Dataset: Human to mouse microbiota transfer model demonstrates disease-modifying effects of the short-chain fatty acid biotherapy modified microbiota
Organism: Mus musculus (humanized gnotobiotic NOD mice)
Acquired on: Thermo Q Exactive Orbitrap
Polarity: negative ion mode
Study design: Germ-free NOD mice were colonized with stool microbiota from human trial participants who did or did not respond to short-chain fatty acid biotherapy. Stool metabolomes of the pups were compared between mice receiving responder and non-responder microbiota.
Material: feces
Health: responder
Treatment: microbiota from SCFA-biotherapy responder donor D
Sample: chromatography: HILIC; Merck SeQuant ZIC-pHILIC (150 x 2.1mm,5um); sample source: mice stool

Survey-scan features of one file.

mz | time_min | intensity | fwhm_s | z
125.900 | 8.18 | 7.8e5 | 79 | -
348.108 | 8.18 | 3.4e5 | 6 | -
217.119 | 8.19 | 1.3e6 | 33 | -
222.125 | 8.19 | 1.1e6 | 30 | -
675.389 | 8.19 | 1.1e6 | 24 | -
114.069 | 8.19 | 6.3e5 | 16 | -
352.104 | 8.19 | 4.9e5 | 40 | -
108.045 | 8.19 | 4.2e5 | 18 | -
118.030 | 8.19 | 4.2e5 | 5 | -
209.082 | 8.19 | 3.2e5 | 16 | -
242.067 | 8.21 | 3.0e6 | 20 | -
381.192 | 8.21 | 9.5e5 | 33 | -
342.119 | 8.21 | 6.7e5 | 45 | -
339.072 | 8.21 | 6.0e5 | 35 | -
251.113 | 8.21 | 4.8e5 | 13 | -
433.160 | 8.21 | 4.2e5 | 10 | -
480.218 | 8.22 | 3.8e5 | 22 | -
283.094 | 8.22 | 3.5e5 | 25 | -
243.616 | 8.22 | 3.4e5 | 11 | -
227.067 | 8.24 | 1.4e6 | 22 | -
334.138 | 8.24 | 9.9e5 | 18 | -
152.072 | 8.24 | 9.5e5 | 14 | -
405.201 | 8.24 | 5.9e5 | 17 | -
247.061 | 8.24 | 5.1e5 | 17 | -
303.109 | 8.24 | 4.3e5 | 25 | -
256.093 | 8.24 | 3.5e5 | 13 | -
211.028 | 8.25 | 9.4e5 | 14 | -
267.018 | 8.25 | 5.6e5 | 23 | -
205.017 | 8.25 | 4.7e5 | 12 | -
109.029 | 8.25 | 4.2e5 | 20 | -
278.115 | 8.25 | 3.7e5 | 13 | -
294.062 | 8.25 | 3.2e5 | 11 | -
209.093 | 8.25 | 2.8e5 | 16 | -
265.145 | 8.27 | 5.4e5 | 18 | -
403.149 | 8.27 | 3.7e5 | 8 | -
127.004 | 8.27 | 2.8e5 | 8 | -
439.171 | 8.28 | 8.6e5 | 42 | -
258.044 | 8.28 | 6.6e5 | 12 | -
271.130 | 8.28 | 5.7e5 | 49 | -
236.023 | 8.28 | 5.2e5 | 15 | -
329.103 | 8.28 | 5.2e5 | 20 | -
282.062 | 8.28 | 5.1e5 | 28 | -
123.032 | 8.28 | 3.5e5 | 14 | -
152.035 | 8.28 | 3.1e5 | 13 | -
391.172 | 8.28 | 3.0e5 | 6 | -
114.056 | 8.30 | 1.9e6 | 48 | -
145.014 | 8.30 | 1.5e6 | 12 | -
399.081 | 8.30 | 1.1e6 | 15 | -
162.023 | 8.30 | 7.2e5 | 23 | -
359.097 | 8.30 | 6.8e5 | 26 | -
260.959 | 8.30 | 6.1e5 | 12 | -
258.961 | 8.30 | 5.3e5 | 13 | -
274.129 | 8.30 | 3.4e5 | 37 | -
197.057 | 8.31 | 8.5e5 | 56 | -
271.094 | 8.31 | 8.1e5 | 20 | -
269.625 | 8.31 | 5.2e5 | 16 | -
163.007 | 8.31 | 4.5e5 | 9 | -
136.040 | 8.31 | 4.2e5 | 12 | -
378.178 | 8.31 | 4.0e5 | 15 | -
540.256 | 8.31 | 3.8e5 | 14 | -
349.161 | 8.31 | 3.6e5 | 16 | -
203.084 | 8.31 | 3.4e5 | 7 | -
177.068 | 8.31 | 3.2e5 | 6 | -
329.183 | 8.31 | 2.8e5 | 5 | -
241.035 | 8.31 | 2.8e5 | 7 | -
350.184 | 8.33 | 6.1e5 | 18 | -
126.067 | 8.33 | 5.0e5 | 14 | -
350.124 | 8.33 | 3.9e5 | 32 | -
302.125 | 8.33 | 3.8e5 | 5 | -
435.176 | 8.33 | 3.6e5 | 5 | -
308.114 | 8.33 | 3.4e5 | 12 | -
242.221 | 8.33 | 3.3e5 | 45 | -
288.081 | 8.34 | 5.7e5 | 21 | -
157.070 | 8.37 | 9.5e5 | 28 | -
337.140 | 8.37 | 6.0e5 | 61 | -
514.326 | 8.37 | 3.4e5 | 9 | -
181.062 | 8.37 | 3.1e5 | 11 | -
240.099 | 8.37 | 3.1e5 | 6 | -
379.176 | 8.39 | 9.4e5 | 21 | -
103.040 | 8.39 | 7.0e5 | 20 | -
517.134 | 8.39 | 5.7e5 | 26 | -
350.072 | 8.39 | 5.3e5 | 15 | -
301.141 | 8.39 | 4.3e5 | 27 | -
315.168 | 8.39 | 4.0e5 | 34 | -
293.067 | 8.39 | 3.8e5 | 37 | -
269.045 | 8.39 | 3.2e5 | 25 | -
230.066 | 8.40 | 1.3e6 | 22 | -
277.119 | 8.40 | 4.3e5 | 18 | -
253.119 | 8.40 | 3.9e5 | 46 | -
181.098 | 8.40 | 3.0e5 | 12 | -
237.077 | 8.40 | 2.8e5 | 22 | -
349.140 | 8.42 | 8.5e5 | 28 | -
178.041 | 8.42 | 7.9e5 | 13 | -
257.078 | 8.42 | 4.6e5 | 45 | -
195.033 | 8.42 | 3.6e5 | 10 | -
398.137 | 8.42 | 3.5e5 | 14 | -
280.059 | 8.42 | 2.8e5 | 9 | -
223.109 | 8.42 | 2.8e5 | 7 | -
202.072 | 8.43 | 2.3e6 | 71 | -
160.061 | 8.43 | 1.3e6 | 35 | -
